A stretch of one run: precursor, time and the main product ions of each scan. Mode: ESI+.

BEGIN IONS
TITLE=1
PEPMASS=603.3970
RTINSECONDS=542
603.3980 100
601.5576 11
601.3984 9
543.3781 36
522.3974 11
521.4022 14
491.2724 16
409.2705 12
390.1869 9
362.2070 8
335.1993 7
333.1432 8
327.1671 7
325.2105 24
316.1086 7
308.2061 7
301.1856 9
293.1539 7
279.2000 7
274.1439 18
270.0996 7
250.1426 14
241.1069 7
223.1423 12
193.1355 8
145.0717 7
133.0898 7
99.0438 10
END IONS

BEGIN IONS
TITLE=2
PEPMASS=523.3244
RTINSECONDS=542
523.3223 100
521.4301 12
521.3846 11
521.2971 22
520.4319 12
484.1930 13
467.2583 15
465.2445 13
412.2206 11
370.8921 11
358.1776 11
283.1388 11
279.1148 14
265.1273 15
264.1231 14
262.1109 12
252.1412 11
251.1391 12
220.0868 13
216.0854 13
214.0883 17
213.0686 13
184.8899 12
149.0202 11
125.0195 14
121.0987 15
109.1080 12
107.0517 13
END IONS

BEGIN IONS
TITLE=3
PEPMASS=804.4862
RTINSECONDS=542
804.4873 100
802.7457 10
802.5851 12
802.4999 30
801.4801 10
801.0757 10
792.3987 11
745.4594 11
744.4752 9
731.4096 9
718.4196 9
685.4456 13
635.7206 9
559.2235 10
541.2987 9
506.1684 9
413.2610 10
385.1615 9
374.1111 10
363.1686 10
355.2866 10
340.2107 11
324.1540 9
242.2844 10
223.1082 15
188.1456 11
140.0729 10
138.0972 10
END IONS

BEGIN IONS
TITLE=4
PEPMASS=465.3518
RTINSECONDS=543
465.3534 100
463.2140 14
460.4286 13
354.2399 15
353.2224 19
352.2160 35
311.2918 13
306.2057 36
299.1487 15
278.1357 19
265.1834 13
251.1517 13
250.1448 15
233.1358 28
232.1279 23
219.1028 22
208.1297 16
198.0675 16
191.1076 24
190.1195 15
183.1402 14
173.0981 17
152.9355 15
149.0945 25
148.1090 15
136.8914 15
131.0838 15
107.0899 13
END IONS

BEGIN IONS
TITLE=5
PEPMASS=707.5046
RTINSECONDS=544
707.5079 100
705.4423 23
704.4410 20
650.3998 15
607.3821 14
591.3377 14
589.3525 15
564.4909 16
533.3082 18
516.8416 14
439.0976 14
400.1850 14
380.3000 14
357.1624 15
334.1692 14
319.2263 14
305.1409 14
302.8583 18
283.1174 34
277.1517 17
265.0237 17
247.0959 14
171.0833 18
168.0675 14
146.9163 16
144.0844 15
123.1262 15
97.0654 16
END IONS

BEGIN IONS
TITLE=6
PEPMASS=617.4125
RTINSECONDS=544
617.4119 100
615.5805 29
558.4026 18
557.3927 44
551.2968 15
535.4039 14
505.9574 14
505.2874 31
464.2837 14
446.2539 25
445.2692 15
418.2760 17
417.2698 25
375.1533 19
363.2613 14
360.3021 14
349.1674 15
335.1413 18
334.1358 22
332.2130 13
271.0540 13
256.8734 13
248.1283 14
245.1267 14
213.1147 19
178.1199 13
153.0583 13
109.1037 17
END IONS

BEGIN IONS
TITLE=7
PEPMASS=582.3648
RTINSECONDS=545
582.3654 100
579.3438 15
526.3751 21
522.3933 16
521.3926 100
509.3525 15
437.3386 14
428.2263 15
422.2643 14
421.2551 21
415.2728 14
410.2715 14
409.2694 20
360.2116 14
335.1920 16
317.1884 15
283.2663 14
263.1283 18
261.1669 21
233.1447 16
223.1467 17
215.1452 15
207.1383 19
203.1267 24
195.1963 15
132.9727 15
87.0420 18
84.0873 14
END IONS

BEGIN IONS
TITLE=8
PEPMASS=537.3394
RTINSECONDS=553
537.3369 100
535.3256 22
477.3218 8
425.2159 26
366.2677 8
365.2035 11
343.1279 8
309.1244 8
296.1456 15
281.2917 7
272.1419 13
262.1093 7
255.1401 11
254.1386 12
236.1290 24
222.1025 8
219.0644 7
213.0760 17
193.0600 13
191.1293 10
190.1252 8
170.0706 7
167.0722 10
160.0976 7
151.0703 17
151.0410 9
149.0977 8
139.0689 8
END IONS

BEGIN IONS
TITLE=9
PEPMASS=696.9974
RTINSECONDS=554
695.4041 30
564.3839 31
563.3671 39
552.5027 81
505.3459 36
503.3230 44
381.2923 29
369.1862 30
331.2252 30
320.7874 31
302.2060 96
291.7224 37
273.1850 100
246.1457 39
246.0864 30
244.1656 62
216.1466 38
215.1460 37
213.1671 45
186.1547 35
186.1240 85
178.1359 35
175.1338 52
159.1382 28
158.1267 31
157.1085 37
121.1183 30
117.0942 39
END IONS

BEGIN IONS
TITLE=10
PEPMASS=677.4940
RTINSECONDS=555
675.4763 14
675.4169 13
675.0139 13
664.4570 30
663.4504 100
608.3893 24
607.3876 31
581.5026 14
577.5089 22
552.3335 13
550.7651 14
537.4859 23
537.3279 14
535.4707 14
481.3447 12
371.2274 16
367.2599 14
349.2585 13
244.1754 15
204.1528 26
166.1221 23
165.1116 12
157.1483 16
147.1139 14
134.0984 14
117.0887 21
115.0794 14
108.0873 28
END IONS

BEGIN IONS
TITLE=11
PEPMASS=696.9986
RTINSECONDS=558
695.4498 34
694.4199 59
693.4180 84
679.4542 58
634.3783 31
553.5135 59
552.5082 65
535.3983 30
506.3582 35
505.3386 44
483.3064 44
447.2945 49
387.2742 31
385.2387 32
360.2567 30
353.1570 36
273.1847 100
235.1598 36
233.1713 34
219.1319 30
215.1422 69
186.1243 81
184.8873 30
175.1352 85
157.1213 30
157.1013 42
137.1052 40
117.1089 47
END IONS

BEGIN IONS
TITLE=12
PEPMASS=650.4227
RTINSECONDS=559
650.4228 57
648.4450 13
591.4008 46
590.3986 100
570.4181 13
569.4238 18
568.4166 59
492.3413 11
491.3581 11
478.2751 27
457.3031 13
456.2920 13
452.2264 11
371.1653 15
348.2139 16
304.1562 18
298.1667 11
293.1742 18
286.1371 11
284.1429 11
283.7043 11
267.1217 11
254.2929 12
242.2782 11
182.0872 12
166.1299 11
157.1086 11
151.1144 11
END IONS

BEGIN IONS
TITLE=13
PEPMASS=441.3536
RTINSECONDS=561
441.3535 100
439.3390 7
438.4966 7
424.1350 8
411.2319 7
399.2230 9
355.3162 8
354.9154 9
329.1838 9
328.1951 7
323.1237 8
301.1171 8
300.8067 9
277.7190 7
245.1113 7
239.0123 9
216.9394 11
215.1832 7
176.0645 7
175.0899 7
167.1049 8
167.0330 10
163.0082 8
133.1012 8
132.0939 7
129.1011 8
107.0640 10
83.0823 8
END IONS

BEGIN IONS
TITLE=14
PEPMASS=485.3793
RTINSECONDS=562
485.3800 100
482.2527 5
479.2094 5
460.5346 5
458.3724 8
445.2375 4
425.2078 5
403.3681 4
399.0598 5
373.1728 9
364.3015 4
349.2564 6
343.1460 6
311.2037 4
307.2221 5
305.1698 4
299.2328 5
249.9871 4
247.1788 6
236.0493 6
225.0837 7
221.0695 6
215.1218 6
205.1574 7
186.1518 9
185.9837 6
184.8888 6
109.0995 5
END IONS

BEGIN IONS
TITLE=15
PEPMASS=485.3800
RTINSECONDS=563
485.3803 100
483.0385 8
482.5449 9
482.4794 8
470.3133 9
467.1327 11
464.4641 9
460.3688 15
429.3298 7
427.3467 7
427.2604 9
418.3699 7
378.2712 8
377.1816 8
373.2117 8
359.2316 7
359.1638 13
343.2127 10
272.1945 13
265.0657 8
261.0772 8
202.0884 7
191.1458 13
176.0592 8
136.0460 9
134.0247 13
107.0887 9
106.0769 11
END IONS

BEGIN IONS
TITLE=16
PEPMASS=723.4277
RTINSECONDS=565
723.4374 11
721.4158 10
720.4624 9
691.0981 6
687.4380 5
686.5131 6
686.4356 26
685.4348 100
661.3854 8
660.4388 7
659.4116 7
607.3832 7
603.3713 6
579.5237 5
578.5193 5
552.4920 6
447.2868 5
378.1915 7
352.1814 6
337.1369 5
332.2672 5
297.1318 6
255.1190 6
237.1117 18
233.1704 6
117.0966 8
99.0792 9
87.0422 9
END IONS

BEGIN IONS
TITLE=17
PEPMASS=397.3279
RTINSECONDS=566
397.3273 100
395.3415 9
395.2249 12
382.2091 9
353.2279 6
350.2974 9
341.0979 6
333.1737 10
311.2878 11
308.1531 13
296.2964 17
283.2656 17
237.8885 11
227.8959 8
191.0054 13
184.0422 11
173.0047 9
168.0079 9
143.0861 11
139.0370 10
135.0137 15
132.9863 19
121.1028 12
108.0906 13
98.9645 9
97.1044 12
97.0261 14
90.9749 10
END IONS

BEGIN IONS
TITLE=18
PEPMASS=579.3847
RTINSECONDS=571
579.3847 100
577.5135 9
577.4724 9
577.3707 83
577.2861 11
576.8897 9
576.3860 10
561.8484 9
518.3714 11
467.2649 23
466.2593 13
465.2474 11
451.2475 9
439.8302 11
435.0115 9
413.2859 9
406.2518 17
384.2628 9
375.3032 11
356.1443 9
344.8604 11
330.9241 10
312.1898 10
277.1557 9
181.1197 9
138.0285 9
117.0895 9
93.0687 11
END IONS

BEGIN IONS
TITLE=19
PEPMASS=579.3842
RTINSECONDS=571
579.3845 100
577.8354 6
577.4438 8
577.3677 46
564.7783 7
540.3173 6
519.4016 6
496.4021 6
493.2801 7
468.2689 10
467.2654 17
465.2487 24
449.2434 8
424.4496 7
398.0237 7
394.2570 6
371.1748 8
353.1194 6
330.9783 6
298.2877 7
239.1533 7
206.1151 7
205.1231 7
188.0987 7
184.9845 9
137.1308 7
107.9604 9
87.0422 9
END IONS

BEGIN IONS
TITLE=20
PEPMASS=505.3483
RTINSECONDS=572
505.3483 100
503.4471 13
503.3655 12
503.3282 27
457.2553 12
445.2666 16
393.3103 24
393.2269 78
390.9680 16
390.2176 19
370.0991 14
355.2070 18
350.2303 14
346.7827 12
342.1707 14
331.2532 14
321.2392 20
263.1623 17
255.0603 13
251.1324 17
220.0892 15
215.0692 17
189.0870 22
187.1185 14
132.1143 16
109.0995 13
100.1148 18
96.9203 21
END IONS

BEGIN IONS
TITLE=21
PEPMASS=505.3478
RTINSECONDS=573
505.3468 100
503.3372 45
503.2929 20
457.2816 24
449.3246 10
445.3723 10
436.9756 10
421.2986 15
395.2263 10
393.2284 34
392.2120 10
391.2090 19
373.2117 9
304.2991 15
295.3156 14
263.0951 11
246.0448 10
231.1307 9
218.0799 11
200.8610 10
184.8875 12
179.1004 14
176.0672 10
140.0705 13
127.0369 12
119.0857 15
106.9653 13
101.0580 11
END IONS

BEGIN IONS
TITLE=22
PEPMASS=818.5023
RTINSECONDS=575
818.5018 100
759.4973 18
759.0291 10
758.4952 34
758.3666 9
757.4940 11
706.3895 10
698.4594 10
651.3601 9
563.3621 14
535.4902 9
478.9221 9
434.3156 9
392.1984 9
390.1971 9
380.1752 12
379.1333 9
360.2717 9
332.1823 15
227.1373 9
225.1075 9
220.0332 11
157.0848 17
156.1106 9
118.0832 9
115.0783 11
101.0598 11
87.0422 9
END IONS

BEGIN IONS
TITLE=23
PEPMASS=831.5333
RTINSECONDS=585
831.5384 100
829.0864 11
828.4758 9
827.5612 17
815.6213 10
772.5139 14
771.5029 29
749.5385 11
740.6586 10
689.4943 13
578.3984 12
577.3849 9
560.3887 10
558.4008 11
528.2383 10
453.1421 10
409.2068 11
381.2011 13
349.1863 10
335.2169 10
322.1667 10
304.1570 11
294.1450 11
272.1945 11
244.8407 16
223.9700 11
184.8930 13
130.1749 11
END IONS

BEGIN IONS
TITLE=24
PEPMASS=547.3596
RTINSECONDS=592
544.4254 18
544.3929 16
523.1567 24
472.2990 17
449.3167 16
444.2911 15
416.3163 17
414.3303 26
414.2682 28
413.2656 84
365.2706 18
364.2910 15
327.1568 18
324.1448 15
298.3375 16
266.1429 18
264.1638 15
263.1760 18
261.2221 16
189.0110 14
181.0827 21
172.0129 17
158.0875 32
157.0836 100
150.0850 15
149.0309 20
120.0575 18
97.1047 15
END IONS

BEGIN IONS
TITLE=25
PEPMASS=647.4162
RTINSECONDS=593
647.4113 100
645.4946 13
645.4481 16
644.4177 15
588.4001 15
538.3430 18
535.2820 17
494.3492 9
488.3010 9
475.2758 18
438.2925 9
426.1992 10
412.2291 13
410.2699 10
382.2169 12
380.2231 10
363.1387 9
306.2482 10
282.1365 14
281.1344 33
280.6958 8
278.2234 8
263.1243 18
260.1631 11
260.1330 9
235.1318 20
172.0756 8
111.1212 9
END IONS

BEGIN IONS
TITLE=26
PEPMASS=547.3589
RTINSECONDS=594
545.3912 16
520.2103 16
457.3377 17
436.2661 37
414.2648 21
413.2620 100
406.1891 14
381.2319 14
307.1848 13
304.1888 16
301.1404 27
298.3484 14
278.1400 32
257.1068 16
249.1306 15
248.1284 30
234.1586 15
225.1212 29
204.1730 28
194.9384 19
189.0106 13
176.1466 15
163.0011 14
160.1156 14
157.0835 57
137.1290 15
129.0707 13
99.0815 15
END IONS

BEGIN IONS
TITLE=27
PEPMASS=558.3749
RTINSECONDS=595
558.3749 100
556.4119 22
555.4374 24
499.3630 24
498.3530 39
448.2715 23
446.2502 67
443.2979 16
388.2434 27
387.2407 35
386.2282 42
337.1666 16
336.1438 15
318.1299 25
306.1885 14
289.1848 14
252.1247 14
251.1297 14
235.1738 15
233.7766 15
230.1193 14
221.1289 15
213.0278 15
210.1247 17
190.1241 18
189.8918 15
179.0658 14
148.0848 17
END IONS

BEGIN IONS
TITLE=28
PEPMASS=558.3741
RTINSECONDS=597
558.3702 100
515.3143 51
499.3530 29
498.3640 44
447.2561 26
446.2451 32
413.2859 26
389.2563 22
386.2306 30
369.9196 21
274.1055 26
248.8725 29
242.1076 22
241.0695 33
225.0867 22
223.0638 36
219.1083 25
216.1024 35
199.1317 29
197.0796 30
195.0650 25
192.1308 24
190.1190 22
188.1097 21
169.0857 20
162.1388 26
121.1050 23
87.0404 20
END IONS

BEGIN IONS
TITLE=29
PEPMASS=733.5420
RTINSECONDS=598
733.5420 100
731.4686 18
724.0608 10
699.4585 10
650.4695 9
632.4052 8
592.5311 10
591.5324 7
590.5246 8
573.3950 11
572.3877 11
560.3791 8
455.2722 7
386.3826 8
349.1931 9
333.1300 7
295.1101 7
231.1938 9
199.1232 8
192.1830 7
192.1334 8
191.9406 7
184.0677 9
146.0955 8
108.0885 8
95.0865 8
89.0699 7
87.0450 8
END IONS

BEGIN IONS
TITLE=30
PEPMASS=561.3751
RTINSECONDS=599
561.3796 100
559.5091 14
559.3777 47
559.3038 13
558.4768 11
558.3715 18
515.3131 13
501.4201 11
500.3715 18
451.2716 34
449.2555 22
396.2335 11
388.2402 13
339.1416 12
317.1976 12
263.1207 11
254.1375 11
237.1686 11
237.1128 35
237.0003 13
222.8674 12
214.1608 13
206.1154 11
196.1053 10
135.0784 11
125.0193 10
117.0854 11
103.9196 12
END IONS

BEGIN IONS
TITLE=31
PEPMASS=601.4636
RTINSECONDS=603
601.4637 100
599.4841 5
598.9221 6
564.4768 6
533.0646 4
494.3102 5
435.2981 4
428.2881 4
422.2682 5
421.2462 5
413.2661 8
400.7655 4
350.2270 5
322.1646 8
293.1365 5
277.1789 5
272.9788 5
260.1644 6
235.1006 5
218.0739 4
213.1467 4
213.1003 5
208.1238 5
205.1092 4
199.1291 4
192.1034 4
185.9025 4
109.0996 4
END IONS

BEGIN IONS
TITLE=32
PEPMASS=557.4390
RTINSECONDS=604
557.4387 100
555.4116 3
555.3675 2
555.2578 2
554.8691 2
549.3572 3
544.6938 2
515.4348 2
493.3825 2
447.2497 2
446.2421 2
444.8942 2
436.4397 2
414.2408 2
371.2285 2
300.0659 2
299.0303 2
260.1754 2
231.0945 2
181.1280 2
176.0751 2
174.0524 2
167.1332 2
165.1114 2
161.1130 2
144.0892 2
137.0263 2
115.0763 2
END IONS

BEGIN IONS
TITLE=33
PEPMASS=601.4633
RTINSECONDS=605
601.4643 100
599.4717 8
599.4318 8
503.3142 5
475.1152 4
422.2527 7
421.2863 4
421.2483 9
414.3298 4
391.2872 5
388.2808 5
371.2212 5
322.1740 6
304.1620 5
276.1576 9
257.0871 5
227.1466 5
225.0393 4
214.1057 5
208.1325 4
191.1046 4
163.0643 4
153.0634 5
147.0802 4
124.0500 4
107.0455 5
103.0461 4
89.1170 4
END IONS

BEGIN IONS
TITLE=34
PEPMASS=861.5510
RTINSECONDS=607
861.5505 19
732.4161 7
731.4115 14
694.3675 6
693.3560 9
676.3524 7
675.3531 16
639.3069 5
638.2975 5
637.3010 12
619.2917 20
583.3622 9
582.2378 14
581.2350 33
564.2289 6
563.2242 21
529.3029 8
528.3019 27
527.2994 65
473.2397 7
472.2401 23
471.2365 86
417.1808 5
416.1756 26
415.1734 100
267.1180 4
219.1722 4
163.1114 5
END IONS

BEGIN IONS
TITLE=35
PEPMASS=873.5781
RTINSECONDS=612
873.5800 100
871.5204 14
815.6090 12
815.5352 18
814.5765 21
813.5637 17
800.6672 16
793.5610 14
707.4575 12
621.8569 13
584.6270 12
555.4118 14
490.3840 13
480.2868 12
471.2919 13
461.3072 12
447.2778 11
409.1983 15
397.0252 12
388.2491 11
353.2153 15
259.1743 12
229.1491 15
215.1451 31
157.1008 11
121.1029 13
118.0854 12
87.0454 12
END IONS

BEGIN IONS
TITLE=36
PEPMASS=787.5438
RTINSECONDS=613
787.5433 100
786.0317 16
784.5947 7
784.4413 10
783.5316 11
760.5485 9
731.4847 9
728.5344 9
727.5225 29
706.5335 9
705.5363 13
494.2788 7
463.2783 7
425.4012 8
349.1951 10
311.1140 7
309.1595 7
296.1601 7
294.1296 7
291.2223 11
279.1555 9
277.1570 7
251.0857 10
233.0752 8
222.1026 8
186.1223 9
132.1032 8
115.0764 9
END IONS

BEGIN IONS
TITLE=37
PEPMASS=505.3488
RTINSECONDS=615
505.3492 100
503.4029 9
503.3492 16
503.2854 23
502.3738 9
492.3235 8
465.3086 9
446.2540 10
411.2631 9
395.2425 10
394.2191 8
393.2274 50
387.2358 8
371.1562 12
337.1667 9
322.8524 11
317.1697 10
291.0371 10
282.0970 10
242.9222 10
236.1291 8
223.0992 8
193.1962 11
176.0725 11
147.0826 9
128.0359 11
99.0774 9
89.0551 10
END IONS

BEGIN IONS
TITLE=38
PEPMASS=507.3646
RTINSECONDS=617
507.3646 100
505.3483 17
447.3588 9
445.3093 9
396.2430 17
395.2398 32
394.2282 9
393.2217 16
378.8281 9
357.2599 10
352.2800 10
311.2987 8
295.2267 11
267.1280 13
265.1012 9
258.0410 10
254.9813 13
254.2518 10
242.9406 8
242.8477 10
227.2095 9
223.1317 8
212.0540 11
191.0359 10
184.1125 8
175.0372 9
122.9321 10
111.0434 8
END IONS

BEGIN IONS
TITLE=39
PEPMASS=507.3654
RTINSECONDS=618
507.3652 100
505.5955 7
505.4497 8
505.3379 29
504.2954 7
402.4347 7
397.2473 12
396.2339 13
395.2430 16
394.2141 6
393.9615 7
393.3098 7
393.2154 7
377.0193 10
374.9956 10
296.0674 7
284.1160 11
283.1075 8
265.1141 8
263.2304 7
259.1150 7
233.2298 6
229.2004 8
227.1075 7
211.0564 9
175.0135 7
140.0657 6
121.0286 8
END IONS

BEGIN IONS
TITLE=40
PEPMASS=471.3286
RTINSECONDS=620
471.3239 32
469.3857 18
363.2407 26
362.2856 13
362.2328 100
361.9038 15
316.2229 45
290.2437 13
288.2658 14
288.2308 72
250.1086 20
242.9250 11
228.1482 15
222.1129 27
206.1191 41
204.0968 11
188.1098 14
184.9820 15
184.8874 15
181.1037 15
161.1178 11
160.1403 12
160.1108 87
146.0452 11
143.0743 11
116.0529 12
109.0705 18
86.1045 12
END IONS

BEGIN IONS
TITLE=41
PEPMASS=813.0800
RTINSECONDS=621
810.5124 93
705.5271 41
686.4673 30
647.4434 32
505.3227 40
500.0944 37
495.3193 32
447.2859 60
360.8004 66
355.1436 33
308.9669 33
302.2148 37
293.2044 37
288.1173 33
260.9228 32
251.1326 36
250.1853 34
244.1663 58
233.1778 48
215.1409 68
200.1261 35
186.1248 77
175.1330 100
133.0915 33
132.1043 30
131.9659 33
118.0919 36
117.0912 69
END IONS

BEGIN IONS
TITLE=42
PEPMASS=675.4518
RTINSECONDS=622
675.4466 100
673.5992 51
673.5235 62
672.5872 27
640.8982 33
637.0841 27
612.4836 27
610.4636 32
607.4113 53
575.4953 28
548.0579 26
537.4778 36
475.3144 27
359.2503 31
348.2210 28
345.1805 44
340.1957 26
237.1749 26
235.1568 49
225.0750 28
221.1348 27
206.1486 30
199.1326 25
186.1221 27
173.1487 25
157.1212 82
134.0730 26
130.1648 33
END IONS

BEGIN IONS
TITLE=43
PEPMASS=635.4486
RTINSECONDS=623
635.4493 100
633.4338 61
633.3323 5
632.6362 6
581.9100 6
523.3174 13
521.3052 14
477.3271 6
467.1980 6
459.3055 6
440.3354 5
427.3055 6
418.2559 7
413.2742 7
409.1761 19
391.1769 10
363.1931 5
362.2104 8
359.2397 5
312.2921 5
311.0847 6
307.1458 5
294.1687 5
244.1567 5
235.1707 5
218.1209 5
209.1202 6
190.9177 5
END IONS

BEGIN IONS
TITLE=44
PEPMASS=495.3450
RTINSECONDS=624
495.3452 100
493.2784 15
492.4379 9
456.3170 9
455.3111 11
441.2202 10
399.8031 8
395.3241 9
384.2179 10
383.2177 19
379.8114 8
377.3360 8
364.1729 11
363.8012 13
357.1509 9
323.1523 10
318.7895 10
313.2131 15
309.1015 13
283.2607 13
255.2290 12
254.0489 18
227.2034 15
209.0799 9
195.1184 10
190.9040 14
184.8875 12
116.0701 10
END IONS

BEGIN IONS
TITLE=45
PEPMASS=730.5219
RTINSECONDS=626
730.5272 100
728.8267 20
728.5883 16
728.5056 38
728.4821 37
727.9800 22
727.4739 43
699.2185 17
687.4583 18
686.4407 19
664.5040 16
606.4188 16
599.5018 16
589.5120 24
561.3645 15
464.2588 16
447.4097 16
308.1189 17
302.1566 16
254.1664 17
235.0978 31
207.1473 16
193.1327 18
177.0922 15
176.0673 16
158.9629 17
132.1032 19
87.0466 18
END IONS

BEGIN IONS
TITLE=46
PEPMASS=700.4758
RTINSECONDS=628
700.4732 100
698.9365 13
698.5179 14
697.5059 18
659.2820 7
640.4484 21
589.3474 14
588.3516 8
586.4698 8
585.3871 7
561.4818 9
529.2208 8
528.3527 9
474.2768 9
438.2105 8
378.2131 7
321.1470 12
320.1476 23
312.2956 11
310.3349 10
271.2048 8
267.0891 8
244.1723 8
231.1499 7
219.1027 8
186.1221 10
133.0874 9
87.0479 9
END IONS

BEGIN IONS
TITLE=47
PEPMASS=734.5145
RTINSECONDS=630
734.5089 100
732.5271 19
731.5678 15
730.5297 44
696.9070 13
622.3903 16
606.4086 15
605.4594 17
604.4552 33
576.5613 20
563.3693 20
561.3335 13
553.3857 15
472.3115 19
289.1680 13
283.1721 17
279.1122 14
269.0844 16
239.0523 16
230.2280 15
200.1207 16
186.1220 15
184.0802 15
177.1265 14
134.0179 15
121.0614 16
117.0884 17
115.0849 17
END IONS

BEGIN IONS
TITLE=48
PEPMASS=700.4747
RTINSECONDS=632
700.4761 100
698.4445 17
697.5244 10
697.4185 9
663.3451 10
663.2427 9
640.4454 21
614.4874 12
590.3577 14
589.3816 20
568.8205 9
563.4962 11
560.4689 9
537.5031 9
516.2761 9
480.3171 9
460.3299 12
446.9633 10
389.3311 11
369.1515 9
350.2193 10
327.3538 11
325.2746 9
292.1515 9
147.1692 10
109.1016 10
79.0518 9
63.8937 11
END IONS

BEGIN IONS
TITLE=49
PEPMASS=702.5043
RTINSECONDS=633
702.5043 100
700.4763 43
699.9718 13
698.4527 16
647.4632 14
646.4664 43
621.4150 12
593.3230 13
590.3767 22
589.3748 22
585.3791 12
576.4167 13
563.4980 36
542.3521 13
533.3344 11
502.1809 12
494.3498 12
467.2734 11
459.2637 11
376.1820 11
375.1883 13
357.1314 11
323.1123 12
281.1278 15
260.1556 28
183.1047 15
177.1155 11
132.0982 12
END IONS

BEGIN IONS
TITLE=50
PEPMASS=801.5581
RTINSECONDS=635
801.5555 100
799.9869 12
799.5190 13
741.5236 35
690.4821 13
629.4294 12
541.5060 12
487.3231 12
441.2701 17
418.2557 12
408.3142 12
383.1660 12
367.1606 12
364.1575 12
323.1565 18
319.1870 13
316.1894 14
311.1088 17
309.1242 15
305.1456 12
292.2182 16
261.1670 29
215.1394 13
193.1379 12
175.9536 13
175.1343 13
132.1007 17
88.0504 14
END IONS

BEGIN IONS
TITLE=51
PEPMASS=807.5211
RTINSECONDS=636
807.5243 100
805.6613 14
805.5112 58
804.5347 10
803.5402 8
765.4796 9
748.5094 12
745.4901 13
737.9238 11
593.4231 8
561.3408 8
508.9854 8
504.3273 8
435.3068 8
434.2622 8
397.1446 9
391.2583 9
390.2656 10
367.7250 9
367.1778 11
342.1494 9
311.1140 16
249.1114 10
247.0917 9
177.0869 9
130.1568 8
107.9689 8
87.0443 9
END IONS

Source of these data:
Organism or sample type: Pseudomonas aeruginosa
MS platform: maXis
Study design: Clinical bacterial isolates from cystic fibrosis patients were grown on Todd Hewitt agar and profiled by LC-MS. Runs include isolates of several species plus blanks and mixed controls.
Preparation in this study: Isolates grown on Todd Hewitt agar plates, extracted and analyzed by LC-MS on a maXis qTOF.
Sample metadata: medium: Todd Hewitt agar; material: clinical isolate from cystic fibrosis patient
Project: CF Strains Todd Hewitt Agar
MassIVE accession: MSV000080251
